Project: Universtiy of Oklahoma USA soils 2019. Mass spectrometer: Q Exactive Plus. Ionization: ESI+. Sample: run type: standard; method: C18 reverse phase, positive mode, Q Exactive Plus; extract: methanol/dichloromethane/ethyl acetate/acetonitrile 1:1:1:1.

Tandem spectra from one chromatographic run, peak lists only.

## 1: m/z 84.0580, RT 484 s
big peaks, 30-100%: 84.0560; 56.0502 | small peaks, 0-10%: 82.0224

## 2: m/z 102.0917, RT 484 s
big peaks, 30-100%: 56.9655; 79.0184 | mid-size peaks, 10-30%: 88.0235; 70.0131

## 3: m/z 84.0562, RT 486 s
big peaks, 30-100%: 84.0559; 56.0502

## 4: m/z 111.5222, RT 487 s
big peaks, 30-100%: 88.0047; 97.0099; 89.0023; 98.0074 | small peaks, 0-10%: 70.0657; 70.0293

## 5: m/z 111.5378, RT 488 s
big peaks, 30-100%: 88.0046; 89.0023; 97.0099; 98.0074 | small peaks, 0-10%: 70.0656; 91.9045

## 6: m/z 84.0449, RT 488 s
big peaks, 30-100%: 84.0448 | mid-size peaks, 10-30%: 56.0502 | small peaks, 0-10%: 67.0548; 56.0251

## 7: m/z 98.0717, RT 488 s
big peaks, 30-100%: 98.0716 | mid-size peaks, 10-30%: 56.9655 | small peaks, 0-10%: 57.0454; 70.0657; 56.0501

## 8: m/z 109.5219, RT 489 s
big peaks, 30-100%: 87.0044 | mid-size peaks, 10-30%: 77.9992; 98.0139 | small peaks, 0-10%: 96.0096; 69.0453; 72.9375

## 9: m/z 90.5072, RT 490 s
big peaks, 30-100%: 72.0813 | small peaks, 0-10%: 70.0660; 84.0081; 79.0628

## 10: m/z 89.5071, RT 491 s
big peaks, 30-100%: 72.0813 | mid-size peaks, 10-30%: 72.0452 | small peaks, 0-10%: 61.0292; 52.9273

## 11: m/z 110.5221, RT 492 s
big peaks, 30-100%: 88.0046; 87.0044; 97.0098 | mid-size peaks, 10-30%: 77.9992; 69.0453 | small peaks, 0-10%: 96.0096; 99.0133; 72.9375; 78.9993; 93.0450

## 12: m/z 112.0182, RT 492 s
big peaks, 30-100%: 89.0024; 98.0076; 112.0181 | small peaks, 0-10%: 88.0047; 101.0116; 100.0138

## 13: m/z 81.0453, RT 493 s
big peaks, 30-100%: 81.0452; 54.0345 | mid-size peaks, 10-30%: 79.0547 | small peaks, 0-10%: 52.8995

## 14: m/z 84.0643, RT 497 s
big peaks, 30-100%: 56.0502

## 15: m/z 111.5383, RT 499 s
big peaks, 30-100%: 88.0046; 89.0023; 97.0098; 98.0076 | small peaks, 0-10%: 70.0659; 107.0128

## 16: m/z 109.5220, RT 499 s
big peaks, 30-100%: 87.0044 | mid-size peaks, 10-30%: 98.0139; 96.0097; 69.0453; 77.9993 | small peaks, 0-10%: 74.9982; 86.0069; 72.9376; 93.0451

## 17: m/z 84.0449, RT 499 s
big peaks, 30-100%: 84.0449 | mid-size peaks, 10-30%: 56.0502

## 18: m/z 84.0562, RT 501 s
big peaks, 30-100%: 84.0560; 56.0502 | small peaks, 0-10%: 51.0727; 74.1023

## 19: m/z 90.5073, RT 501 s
big peaks, 30-100%: 72.0813 | small peaks, 0-10%: 72.0448

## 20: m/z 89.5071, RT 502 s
big peaks, 30-100%: 72.0814 | mid-size peaks, 10-30%: 72.0450 | small peaks, 0-10%: 61.0292; 58.0674

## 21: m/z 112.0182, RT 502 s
big peaks, 30-100%: 89.0023; 98.0076; 112.0181 | small peaks, 0-10%: 101.0116; 88.0049; 79.9973; 97.0098

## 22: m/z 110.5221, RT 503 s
big peaks, 30-100%: 88.0046; 97.0098; 87.0044 | mid-size peaks, 10-30%: 69.0453 | small peaks, 0-10%: 96.0096; 77.9991; 78.9993; 99.0139; 70.0657

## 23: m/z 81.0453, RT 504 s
big peaks, 30-100%: 54.0345; 81.0452 | mid-size peaks, 10-30%: 79.0546 | small peaks, 0-10%: 53.0391

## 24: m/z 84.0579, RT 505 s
big peaks, 30-100%: 84.0560; 56.0502 | small peaks, 0-10%: 71.9910; 65.9136

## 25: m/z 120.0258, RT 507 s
big peaks, 30-100%: 102.0916 | small peaks, 0-10%: 92.0497

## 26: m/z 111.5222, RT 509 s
big peaks, 30-100%: 88.0046; 97.0099; 89.0023 | mid-size peaks, 10-30%: 98.0075 | small peaks, 0-10%: 70.0658; 100.0118; 78.9995; 57.9354

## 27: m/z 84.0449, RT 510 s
big peaks, 30-100%: 84.0448 | mid-size peaks, 10-30%: 56.0502

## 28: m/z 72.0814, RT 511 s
big peaks, 30-100%: 72.0813; 55.0550 | mid-size peaks, 10-30%: 57.0580 | small peaks, 0-10%: 55.0186; 56.0503

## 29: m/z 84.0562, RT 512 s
big peaks, 30-100%: 84.0560; 56.0502 | small peaks, 0-10%: 57.0537

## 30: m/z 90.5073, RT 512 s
big peaks, 30-100%: 72.0814

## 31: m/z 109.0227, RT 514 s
big peaks, 30-100%: 98.0139; 86.0068 | mid-size peaks, 10-30%: 67.0550; 74.9981; 68.0502; 71.9406 | small peaks, 0-10%: 109.0222; 89.0086; 77.0015

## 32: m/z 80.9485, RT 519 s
big peaks, 30-100%: 54.0345; 80.9485; 79.0547

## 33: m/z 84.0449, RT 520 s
big peaks, 30-100%: 84.0448 | mid-size peaks, 10-30%: 56.0502 | small peaks, 0-10%: 57.0534; 67.0543

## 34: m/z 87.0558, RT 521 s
big peaks, 30-100%: 70.0657; 87.0556 | mid-size peaks, 10-30%: 71.0575; 59.0610

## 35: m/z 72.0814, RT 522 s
big peaks, 30-100%: 72.0813; 55.0550 | mid-size peaks, 10-30%: 57.0580 | small peaks, 0-10%: 53.0393; 55.0185

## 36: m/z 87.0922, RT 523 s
big peaks, 30-100%: 87.0921; 70.0657 | mid-size peaks, 10-30%: 59.0611 | small peaks, 0-10%: 60.0450

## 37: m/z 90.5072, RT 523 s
big peaks, 30-100%: 72.0813 | small peaks, 0-10%: 72.0447; 70.0658

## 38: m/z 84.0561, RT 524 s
big peaks, 30-100%: 84.0560; 56.0502 | small peaks, 0-10%: 57.0536; 50.9292

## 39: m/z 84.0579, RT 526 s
big peaks, 30-100%: 84.0560; 56.0502 | mid-size peaks, 10-30%: 57.0536 | small peaks, 0-10%: 67.0548; 57.0707

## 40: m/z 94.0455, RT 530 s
big peaks, 30-100%: 71.0296 | mid-size peaks, 10-30%: 80.0349 | small peaks, 0-10%: 53.0392; 67.0545; 65.0293

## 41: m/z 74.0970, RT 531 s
big peaks, 30-100%: 74.0969 | mid-size peaks, 10-30%: 56.0502 | small peaks, 0-10%: 57.0706; 57.0342

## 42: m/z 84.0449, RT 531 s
big peaks, 30-100%: 84.0449 | mid-size peaks, 10-30%: 56.0502; 57.0536 | small peaks, 0-10%: 71.8768

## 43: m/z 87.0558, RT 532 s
big peaks, 30-100%: 70.0657 | mid-size peaks, 10-30%: 87.0557; 59.0611 | small peaks, 0-10%: 60.0451

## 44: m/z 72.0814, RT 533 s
big peaks, 30-100%: 72.0813; 55.0550 | mid-size peaks, 10-30%: 57.0581 | small peaks, 0-10%: 55.0187; 56.0502

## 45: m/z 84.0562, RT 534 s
big peaks, 30-100%: 84.0560; 56.0502 | mid-size peaks, 10-30%: 57.0536 | small peaks, 0-10%: 67.0551

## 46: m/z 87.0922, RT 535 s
big peaks, 30-100%: 87.0920; 70.0657 | mid-size peaks, 10-30%: 59.0610 | small peaks, 0-10%: 60.0452; 54.0427

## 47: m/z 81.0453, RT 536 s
big peaks, 30-100%: 81.0452; 54.0346 | small peaks, 0-10%: 79.0546

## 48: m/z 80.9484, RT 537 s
big peaks, 30-100%: 54.0346; 80.9483 | mid-size peaks, 10-30%: 79.0547 | small peaks, 0-10%: 69.0710

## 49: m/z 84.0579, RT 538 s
big peaks, 30-100%: 84.0560; 56.0502; 57.0535

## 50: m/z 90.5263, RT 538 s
big peaks, 30-100%: 72.0813 | small peaks, 0-10%: 70.0657

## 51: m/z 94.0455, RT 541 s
big peaks, 30-100%: 71.0296 | mid-size peaks, 10-30%: 80.0349; 53.0394 | small peaks, 0-10%: 73.0446
